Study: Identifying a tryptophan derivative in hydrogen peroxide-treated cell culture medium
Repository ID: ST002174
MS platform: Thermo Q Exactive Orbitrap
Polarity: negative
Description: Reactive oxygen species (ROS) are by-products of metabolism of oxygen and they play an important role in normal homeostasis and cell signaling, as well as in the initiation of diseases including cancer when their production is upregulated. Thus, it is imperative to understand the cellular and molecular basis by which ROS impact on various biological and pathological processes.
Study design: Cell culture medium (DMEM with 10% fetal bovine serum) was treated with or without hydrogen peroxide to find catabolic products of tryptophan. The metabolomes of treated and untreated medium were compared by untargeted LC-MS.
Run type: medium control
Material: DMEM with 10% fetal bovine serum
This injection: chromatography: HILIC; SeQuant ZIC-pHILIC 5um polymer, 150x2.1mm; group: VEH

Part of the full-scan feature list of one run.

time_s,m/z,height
130,244.906,2.4e4
131,358.881,2.2e4
133,235.073,3.2e4
133,173.957,3.0e4
135,109.060,3.3e4
135,248.115,3.1e4
135,124.052,2.7e4
135,161.065,2.4e4
135,106.000,2.2e4
137,336.899,2.8e4
138,134.972,3.7e4
138,85.998,3.4e4
138,320.896,2.4e4
139,156.942,3.1e4
139,98.966,2.7e4
139,294.904,2.4e4
142,199.062,1.0e5
142,143.035,9.7e4
142,120.057,4.9e4
142,205.084,2.9e4
142,189.041,2.8e4
142,244.095,2.8e4
142,260.115,2.7e4
142,135.970,2.7e4
142,161.054,2.6e4
142,185.066,2.6e4
142,144.019,2.5e4
142,162.049,2.4e4
142,132.032,2.1e4
145,170.996,3.5e4
146,113.060,2.1e4
149,773.537,4.6e4
151,788.548,1.7e5
151,885.554,1.2e5
151,332.174,8.2e4
151,465.305,6.3e4
151,747.521,5.9e4
151,819.522,5.8e4
151,865.506,5.7e4
151,883.538,5.1e4
151,286.047,4.3e4
151,857.521,4.2e4
151,760.515,3.9e4
151,134.864,2.7e4
153,394.271,4.0e4
153,100.003,2.3e4
154,107.055,1.1e5
154,239.140,2.4e4
156,547.284,1.1e5
156,748.531,6.8e4
156,332.676,3.6e4
156,149.009,3.4e4
156,339.312,3.1e4
158,273.127,2.1e5
158,313.079,1.8e5
158,387.185,1.7e5
158,401.201,1.3e5
158,792.543,1.2e5
158,818.559,9.5e4
158,846.590,9.3e4
158,393.770,8.9e4
158,367.231,8.3e4
158,293.180,8.2e4
158,353.200,6.3e4
158,250.084,6.3e4
158,722.516,6.1e4
158,121.052,3.8e4
160,189.089,1.3e5
160,183.011,9.4e4
160,223.028,8.6e4
160,329.249,7.0e4
160,311.271,6.9e4
160,282.111,6.1e4
160,253.121,5.6e4
160,240.059,5.1e4
160,228.100,4.9e4
160,309.280,4.8e4
160,311.296,4.6e4
160,744.557,4.4e4
160,244.120,3.9e4
160,91.005,2.6e4
162,373.169,1.6e5
162,337.185,1.2e5
162,353.216,1.0e5
162,309.175,9.7e4
162,285.222,9.6e4
162,279.164,8.8e4
162,226.110,6.1e4
162,166.040,4.2e4
162,321.220,4.1e4
162,279.111,3.8e4
162,307.264,3.7e4
162,750.547,3.6e4
162,331.264,3.6e4
164,323.169,2.0e5
164,309.153,2.0e5
164,820.575,1.8e5
164,269.249,1.5e5
164,327.233,1.2e5
164,388.156,1.1e5
164,311.266,7.6e4
164,269.122,6.9e4
164,325.289,6.4e4
164,267.233,6.1e4
166,336.327,2.1e5
166,277.217,1.7e5
166,295.137,1.6e5
166,315.291,1.0e5
166,299.259,9.7e4
166,341.306,9.3e4
166,301.217,9.0e4
166,249.153,8.5e4
166,281.122,8.2e4
166,301.254,7.5e4
166,280.265,6.8e4
166,91.039,6.4e4
166,291.160,4.4e4
166,92.013,4.2e4
168,241.217,1.7e5
168,255.088,1.2e5
168,305.249,9.6e4
168,197.057,8.1e4
168,319.192,7.8e4
168,191.076,4.4e4
168,763.564,3.7e4
169,297.244,2.0e5
169,252.100,1.9e5
169,239.105,1.9e5
169,229.084,1.6e5
169,230.104,1.5e5
169,255.100,1.5e5
169,269.212,1.4e5
169,295.155,1.4e5
169,143.035,1.4e5
169,107.015,1.3e5
169,218.104,1.3e5
169,239.129,1.2e5
169,224.094,1.2e5
169,226.084,1.2e5
169,119.035,1.1e5
169,187.098,9.4e4
169,121.059,9.3e4
169,264.100,8.7e4
169,106.100,8.4e4
169,269.116,8.3e4
169,215.105,8.3e4
169,293.212,8.1e4
169,240.100,7.6e4
169,181.072,7.2e4
169,207.139,6.9e4
169,267.100,6.9e4
169,190.081,6.0e4
169,199.098,5.9e4
169,178.081,5.8e4
169,205.159,5.5e4
169,205.109,5.5e4
169,105.981,5.5e4
169,222.078,5.4e4
169,234.099,5.3e4
169,203.057,5.3e4
169,294.111,5.2e4
169,111.038,5.0e4
169,806.595,4.9e4
169,241.120,4.9e4
169,212.057,4.8e4
169,144.043,4.7e4
169,286.047,4.6e4
169,203.076,4.5e4
169,173.065,4.4e4
169,145.059,4.1e4
169,208.062,3.7e4
169,132.029,3.3e4
169,905.062,3.3e4
171,265.108,2.1e5
171,271.228,1.5e5
171,220.146,1.3e5
171,249.078,1.2e5
171,319.155,1.1e5
171,213.186,1.1e5
171,307.155,8.7e4
171,313.239,8.5e4
171,522.285,6.7e4
171,385.179,6.5e4
171,225.186,6.0e4
171,209.154,5.6e4
171,197.154,5.6e4
171,105.059,5.4e4
171,311.223,4.8e4
171,524.300,4.7e4
171,389.328,3.8e4
171,192.077,3.1e4
173,385.166,2.0e5
173,249.150,1.4e5
173,503.191,1.4e5
173,352.131,1.3e5
173,269.140,1.3e5
173,121.028,1.1e5
173,241.144,6.7e4
173,270.244,6.6e4
173,321.171,5.9e4
173,256.192,5.5e4
173,211.133,5.4e4
173,356.172,5.2e4
173,233.154,4.7e4
173,599.322,4.6e4
173,195.968,4.3e4
173,244.084,4.2e4
173,243.196,3.5e4
174,185.154,1.4e5
174,234.064,7.4e4
174,315.254,7.1e4
174,272.127,6.1e4
176,217.967,5.7e4
176,285.207,5.3e4
176,124.039,4.3e4
176,225.149,3.6e4
176,119.048,3.4e4
176,238.109,3.3e4
176,203.104,2.9e4
177,215.970,2.1e5
177,253.145,7.7e4
177,223.134,4.0e4
177,143.082,3.8e4
179,298.145,1.2e5
179,365.140,7.4e4
179,187.133,6.9e4
179,213.149,5.2e4
180,107.056,1.3e5
180,329.191,1.2e5
180,333.198,1.1e5
180,584.359,8.0e4
180,196.024,6.9e4
180,311.186,6.5e4
180,582.343,5.7e4
180,226.181,5.6e4
180,169.123,4.9e4
180,480.311,4.6e4
180,209.094,4.6e4
180,199.133,4.1e4
180,83.038,3.8e4
180,557.330,3.4e4
180,83.043,3.2e4
182,173.118,8.2e4
182,478.295,5.8e4
182,436.284,5.3e4
182,287.223,5.0e4
182,295.098,4.1e4
182,268.931,3.7e4
182,464.315,3.3e4
182,215.129,2.5e4
183,107.016,1.1e5
184,227.122,9.6e4
184,166.040,5.4e4
184,155.107,4.1e4
184,195.067,3.5e4
184,147.075,3.4e4
184,150.049,3.3e4
184,129.045,3.3e4
184,177.091,3.0e4
184,153.077,2.9e4
186,221.081,1.9e5
186,556.327,1.2e5
186,223.181,1.2e5
186,173.024,9.0e4
186,185.111,5.4e4
186,329.234,5.0e4
186,99.044,3.2e4
186,201.097,2.8e4
186,249.171,2.6e4
188,109.060,3.1e4
190,306.122,8.1e4
190,159.102,6.6e4
190,353.234,6.4e4
190,141.091,4.7e4
190,185.070,2.7e4
191,211.145,1.9e5
191,198.070,5.7e4
191,138.019,4.7e4
191,226.994,4.7e4
191,173.065,4.0e4
191,109.019,2.9e4
191,134.865,2.5e4
192,170.046,1.2e5
192,278.116,6.7e4
192,163.070,5.8e4
192,246.099,5.7e4
192,144.043,4.7e4
192,321.192,4.6e4
192,135.019,4.2e4
192,186.041,4.1e4
192,132.031,3.4e4
192,281.116,3.3e4
192,156.031,3.2e4
192,183.052,2.9e4
192,206.104,2.8e4
192,263.105,2.8e4
192,232.120,2.8e4
192,244.095,2.8e4
192,265.121,2.6e4
192,960.031,2.5e4
192,205.084,2.1e4
192,112.059,2.1e4
194,185.118,6.7e4
194,170.985,4.0e4
194,179.071,3.9e4
194,448.307,3.6e4
194,227.128,3.3e4
194,179.034,2.8e4
195,341.281,6.6e4
195,237.113,3.1e4
195,87.019,2.3e4
195,178.098,2.2e4
197,187.006,1.7e5
197,225.007,4.3e4
197,97.065,3.9e4
198,183.102,4.9e4
198,225.055,4.8e4
198,151.039,3.3e4
198,245.139,3.3e4
198,959.527,2.8e4
199,228.160,7.8e4
199,91.039,5.6e4
199,166.973,5.4e4
199,279.033,4.9e4
199,120.043,4.9e4
199,182.093,4.6e4
199,199.127,3.9e4
199,213.113,3.8e4
199,284.127,2.9e4
199,294.111,2.7e4
201,398.148,1.5e5
201,171.102,1.4e5
201,145.086,1.4e5
201,281.161,1.2e5
201,227.071,1.2e5
201,237.124,1.1e5
201,165.018,5.2e4
201,201.113,4.9e4
201,231.123,4.6e4
201,127.075,4.2e4
201,213.055,3.2e4
201,257.139,2.4e4
201,235.170,2.1e4
202,174.059,1.3e5
202,157.086,1.2e5
202,135.075,1.1e5
202,199.097,9.2e4
202,217.108,5.6e4
202,196.025,4.3e4
202,165.055,4.3e4
202,154.086,4.1e4
202,169.086,3.7e4
202,149.060,3.6e4
202,243.124,2.3e4
204,202.108,9.9e4
204,236.093,6.0e4
204,345.156,4.8e4
204,172.073,4.7e4
206,155.070,9.9e4
207,113.069,3.3e4
207,101.035,3.0e4
207,94.963,2.9e4
207,164.034,2.2e4
208,90.970,1.7e5
208,143.035,9.3e4
208,357.062,4.7e4
208,74.993,4.5e4
208,250.037,4.2e4
208,93.028,4.1e4
208,185.154,2.7e4
208,114.937,2.7e4
208,222.915,2.3e4
210,112.919,1.8e5
210,68.984,1.2e5
210,168.049,5.4e4
210,139.975,3.3e4
210,105.981,3.1e4
211,69.005,1.3e5
211,80.011,1.0e5
211,116.927,4.5e4
211,112.655,3.2e4
211,113.315,3.2e4
211,353.545,2.7e4
211,303.623,2.4e4
211,139.006,2.4e4
212,178.023,4.2e4
212,186.999,2.4e4
212,112.652,2.3e4
212,126.055,2.2e4
214,226.978,1.7e5
214,279.344,3.5e4
214,284.127,2.8e4
214,185.070,2.6e4
214,258.100,2.4e4
214,124.001,2.4e4
215,135.044,1.5e5
215,193.107,7.1e4
215,146.965,4.0e4
215,199.007,3.2e4
215,105.055,3.1e4
